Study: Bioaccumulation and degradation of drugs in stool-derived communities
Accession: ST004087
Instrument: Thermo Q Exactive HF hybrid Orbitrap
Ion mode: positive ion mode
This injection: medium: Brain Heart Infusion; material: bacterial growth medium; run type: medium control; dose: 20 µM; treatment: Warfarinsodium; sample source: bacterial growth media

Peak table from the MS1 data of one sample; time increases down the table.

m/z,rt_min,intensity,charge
559.2722,2.87,1.0e6,-
288.2277,2.87,8.6e5,-
507.2688,2.87,8.3e5,-
287.1173,2.87,7.2e5,-
325.1132,2.87,7.0e5,-
409.2443,2.87,6.4e5,-
369.7292,2.87,6.4e5,-
485.2352,2.87,6.2e5,-
303.1741,2.87,6.1e5,-
268.1656,2.87,6.0e5,-
596.3769,2.87,6.0e5,-
529.3340,2.87,5.8e5,-
432.2817,2.87,5.1e5,-
147.1128,2.87,3.9e5,-
346.2088,2.87,3.2e5,-
416.2139,2.87,2.7e6,1
661.3307,2.87,2.4e6,3
600.2987,2.87,2.2e6,-
724.3150,2.87,1.5e6,1
398.2035,2.87,1.3e6,-
409.2200,2.87,1.0e6,-
267.1011,2.87,1.0e6,-
403.1825,2.87,9.6e5,-
300.1666,2.87,9.2e5,-
352.7266,2.87,8.7e5,-
358.1721,2.87,8.3e5,-
373.1833,2.87,4.8e5,-
515.3187,2.87,3.8e5,-
459.2932,2.87,3.2e5,-
430.1930,2.87,3.2e5,-
185.1285,2.88,3.8e6,2
405.1980,2.88,3.6e6,1
414.2713,2.88,3.4e6,1
373.2447,2.88,3.1e6,-
375.2352,2.88,2.8e6,1
294.1673,2.88,2.0e6,-
418.2660,2.88,2.0e6,-
187.1259,2.88,1.9e6,2
435.2083,2.88,1.3e6,-
384.1879,2.88,1.2e6,-
444.2815,2.88,1.1e6,-
174.1601,2.88,8.6e5,-
381.2132,2.88,8.5e5,-
422.7357,2.88,6.4e5,-
250.1656,2.88,5.7e5,-
318.2026,2.88,5.3e5,-
421.1927,2.88,5.1e5,-
488.2831,2.88,5.1e5,-
499.2990,2.88,4.3e5,-
280.1645,2.88,3.6e5,-
357.2497,2.88,4.2e6,1
369.2497,2.88,4.0e6,1
179.1284,2.88,3.9e6,2
375.2235,2.88,3.3e6,1
443.7426,2.88,3.0e6,2
402.2461,2.88,2.5e6,1
360.6874,2.88,2.4e6,2
400.2554,2.88,1.9e6,-
425.7245,2.88,1.5e6,2
416.2617,2.88,1.5e6,-
383.2038,2.88,1.4e6,-
617.6507,2.88,1.4e6,3
111.5591,2.88,1.3e6,-
198.0874,2.88,1.2e6,-
489.2306,2.88,1.0e6,-
147.5873,2.88,1.0e6,-
589.2827,2.88,9.8e5,-
111.5615,2.88,9.5e5,-
626.3869,2.88,8.9e5,1
474.2673,2.88,7.1e5,-
318.6771,2.88,6.6e5,-
349.1902,2.88,6.3e5,-
372.1878,2.88,6.1e5,-
272.1970,2.88,6.1e5,-
68.5460,2.88,5.8e5,-
612.3722,2.88,5.7e5,-
460.2746,2.88,5.7e5,-
224.1393,2.88,4.8e5,-
586.2824,2.88,4.8e5,-
68.5472,2.88,4.4e5,-
414.2101,2.88,4.3e5,-
486.2920,2.88,4.2e5,-
278.6765,2.88,4.0e5,-
436.7713,2.88,3.7e5,-
260.1437,2.88,3.5e5,-
679.3526,2.89,4.2e6,1
331.2089,2.89,3.6e6,1
549.3034,2.89,3.5e6,1
348.1403,2.89,2.2e6,-
422.2504,2.89,2.2e6,1
180.0866,2.89,2.1e6,-
374.2397,2.89,2.1e6,-
345.1769,2.89,2.0e6,-
312.1671,2.89,1.4e6,-
388.2556,2.89,1.4e6,-
462.2198,2.89,1.1e6,-
546.2403,2.89,1.1e6,1
413.7627,2.89,1.1e6,-
455.2252,2.89,9.2e5,1
412.2188,2.89,8.4e5,-
